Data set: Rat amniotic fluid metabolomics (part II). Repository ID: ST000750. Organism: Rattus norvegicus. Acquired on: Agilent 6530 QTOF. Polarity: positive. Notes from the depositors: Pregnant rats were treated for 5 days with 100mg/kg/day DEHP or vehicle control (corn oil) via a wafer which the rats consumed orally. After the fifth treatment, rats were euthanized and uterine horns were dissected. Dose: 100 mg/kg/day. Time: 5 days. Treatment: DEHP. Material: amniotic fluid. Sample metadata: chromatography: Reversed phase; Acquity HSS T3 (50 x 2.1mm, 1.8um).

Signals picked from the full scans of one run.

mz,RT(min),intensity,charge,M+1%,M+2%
788.617,25.64,1.8e4,1,50,16
810.598,25.65,1.9e4,-,-,-
639.497,25.67,6.9e4,1,43,11
811.663,25.71,1.5e4,1,57,17
127.963,25.71,9.3e3,-,-,-
425.311,25.71,2.0e4,2,50,-
833.650,25.71,9.3e3,1,58,20
689.515,25.76,1.1e4,1,49,14
615.497,25.78,4.0e4,1,40,11
855.741,25.84,1.1e4,1,58,-
665.512,25.91,3.8e4,1,48,12
806.648,25.94,1.2e4,1,47,18
127.963,26.01,9.8e3,-,-,-
641.514,26.01,3.8e4,1,45,13
832.664,26.07,1.3e4,1,57,21
127.956,26.19,9.8e3,-,-,-
671.574,26.20,9.4e3,1,50,-
591.496,26.31,2.7e4,1,43,9
413.311,26.36,1.7e4,2,52,-
787.669,26.36,1.2e4,1,51,18
813.684,26.48,2.1e4,1,54,18
835.667,26.49,2.1e4,1,52,17
426.320,26.51,3.0e4,2,51,-
668.594,26.52,1.0e4,1,53,18
617.512,26.57,6.1e4,1,40,9
127.957,26.77,9.4e3,-,-,-
643.528,26.86,4.9e4,1,43,-
667.528,26.90,5.0e4,1,48,13
949.725,26.98,1.2e4,-,-,-
899.710,26.99,9.2e3,1,63,-
950.728,27.05,8.6e3,1,43,-
127.963,27.16,9.2e3,-,-,-
693.556,27.17,9.0e3,-,-,-
834.678,27.21,1.1e4,1,58,19
127.956,27.32,8.7e3,-,-,-
644.595,27.35,1.1e4,1,50,14
670.611,27.53,2.3e4,-,-,-
671.606,27.54,1.4e4,1,32,-
619.529,27.77,1.1e4,1,47,11
427.328,27.82,1.5e4,2,53,-
815.701,27.82,9.9e3,1,50,17
901.725,27.83,1.1e4,1,62,-
645.544,28.16,1.1e4,1,45,-
925.726,28.40,1.1e4,-,-,-
693.559,28.87,1.6e4,-,-,-
694.562,28.93,8.7e3,-,-,-
672.627,29.24,2.9e4,1,49,13
